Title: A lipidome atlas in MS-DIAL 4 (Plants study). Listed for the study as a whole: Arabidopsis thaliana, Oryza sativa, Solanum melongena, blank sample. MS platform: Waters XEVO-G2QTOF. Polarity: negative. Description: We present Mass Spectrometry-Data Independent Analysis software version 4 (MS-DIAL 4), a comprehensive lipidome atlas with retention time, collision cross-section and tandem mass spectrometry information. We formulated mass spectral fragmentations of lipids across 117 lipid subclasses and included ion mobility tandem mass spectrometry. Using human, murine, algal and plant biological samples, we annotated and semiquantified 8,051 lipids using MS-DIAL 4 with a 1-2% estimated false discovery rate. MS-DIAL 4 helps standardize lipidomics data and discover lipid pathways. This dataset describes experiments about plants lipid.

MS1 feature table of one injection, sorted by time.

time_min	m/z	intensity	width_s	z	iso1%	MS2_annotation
6.79	176.8443	1.3e3	41	-	-
6.79	695.4665	9.6e2	10	-	-
6.80	669.4558	8.8e2	7	-	-
6.80	1447.9795	8.5e2	1	-	-
6.81	180.8402	1.1e3	10	-	-
6.84	695.4640	8.8e2	2	-	-
6.85	1445.9526	2.4e3	11	1	72
6.89	559.5119	1.2e4	5	1	41
6.89	1033.7971	4.3e3	5	1	68
6.89	887.6955	1.0e3	2	-	-
6.89	719.4945	8.8e2	6	-	-
6.90	913.7192	2.6e3	6	1	65
6.92	479.4868	1.3e3	5	-	-
6.92	480.4894	9.4e2	3	-	-
6.94	1062.7943	1.1e3	5	-	-
6.94	1059.8068	9.0e2	9	-	-
6.96	1061.8023	1.7e3	6	-	-
6.96	1060.8201	8.7e2	6	-	-
6.96	862.6212	7.3e3	4	1	68
6.98	180.8412	9.1e2	5	-	-
7.00	882.6991	3.3e3	7	1	55
7.06	913.7183	1.4e3	4	1	74
7.07	671.4690	1.2e3	28	1	37
7.07	1448.9686	1.1e3	10	-	-
7.11	1447.9691	1.4e3	11	-	-
7.13	637.5250	2.0e3	9	1	24
7.13	609.5042	2.0e3	6	1	40
7.14	733.5107	5.8e3	6	1	60
7.14	636.5241	5.4e3	5	1	39
7.14	1149.0623	2.7e3	4	1	31
7.14	1148.0592	2.3e3	4	-	-
7.14	573.5279	9.5e4	5	1	43
7.14	1037.7914	3.2e3	4	1	60
7.14	657.5594	2.0e3	7	-	-
7.15	479.4836	1.2e3	5	1	45
7.15	896.7183	1.2e3	2	-	-
7.17	915.7322	4.4e3	5	1	50
7.18	896.7083	8.8e2	5	1	69
7.19	937.5440	8.6e2	3	-	-
7.26	561.5297	1.3e3	9	-	-
7.26	671.4743	9.8e2	8	-	-
7.26	669.4501	8.6e2	15	-	-
7.26	1061.8334	1.0e3	3	1	85
7.27	695.4678	1.0e3	10	1	39
7.27	1061.8195	8.7e2	4	-	-
7.28	747.5271	9.5e2	10	-	-
7.30	587.5443	7.2e3	9	1	46
7.30	176.8426	1.2e3	15	-	-
7.34	589.5535	1.1e3	9	-	-
7.34	937.5375	9.9e2	1	1	57
7.34	669.4573	8.7e2	5	-	-
7.35	941.7468	2.3e3	5	1	67
7.35	671.4638	1.0e3	5	-	-
7.40	158.9760	3.2e3	85	-	-
7.40	910.7299	9.8e2	4	-	-
7.41	695.4665	9.8e2	9	-	-
7.44	507.5177	2.2e3	6	1	51
7.44	937.5374	1.1e3	1	1	57
7.45	1039.8137	1.0e3	4	-	-
7.49	575.5393	9.5e2	9	1	39
7.49	159.9770	8.9e2	4	-	-
7.50	180.8411	1.2e3	18	-	-
7.50	942.7485	9.9e2	4	-	-
7.51	941.7472	1.4e3	4	-	-
7.53	1065.8243	1.8e3	4	-	-
7.55	1066.8243	1.2e3	5	-	-
7.57	937.5351	2.0e3	2	-	-
7.59	573.5283	1.5e3	15	-	-
7.60	601.5594	1.4e4	6	1	41	C40H73O3-
7.60	945.7597	9.0e2	3	-	-
7.61	944.7663	1.9e3	7	1	38
7.61	521.5298	9.7e2	4	1	32
7.65	943.7636	3.1e3	6	-	-
7.68	1089.8565	8.6e2	3	-	-
7.69	695.4702	1.3e3	10	1	41
7.71	671.4698	1.5e3	13	1	38
7.73	695.4668	1.3e3	6	-	-
7.75	180.8408	8.9e2	5	-	-
7.75	697.4851	8.4e2	4	-	-
7.76	615.5791	8.9e2	3	-	-
7.77	615.5716	1.1e3	3	1	40
7.79	969.7802	2.5e3	5	1	64
7.83	957.7806	8.3e2	6	-	-
7.85	938.5433	9.3e2	2	-	-
7.89	937.5375	1.3e3	2	-	-
7.96	748.6191	7.2e3	7	1	59
7.99	937.5349	1.4e3	3	1	60
8.00	695.4652	1.1e3	3	-	-
8.03	695.4720	1.1e3	2	-	-
8.03	972.7952	1.0e3	2	-	-
8.05	972.8071	1.9e3	2	-	-
8.05	671.4688	1.4e3	17	-	-
8.06	961.7725	8.5e2	3	1	70
8.08	971.7963	2.7e3	6	1	65
8.19	180.8408	1.3e3	22	-	-
8.24	937.5432	9.4e2	5	-	-
8.24	178.8427	2.2e3	124	-	-
8.26	695.4700	1.2e3	14	-	-
8.31	938.5381	1.2e3	3	-	-
8.31	671.4732	1.2e3	2	-	-
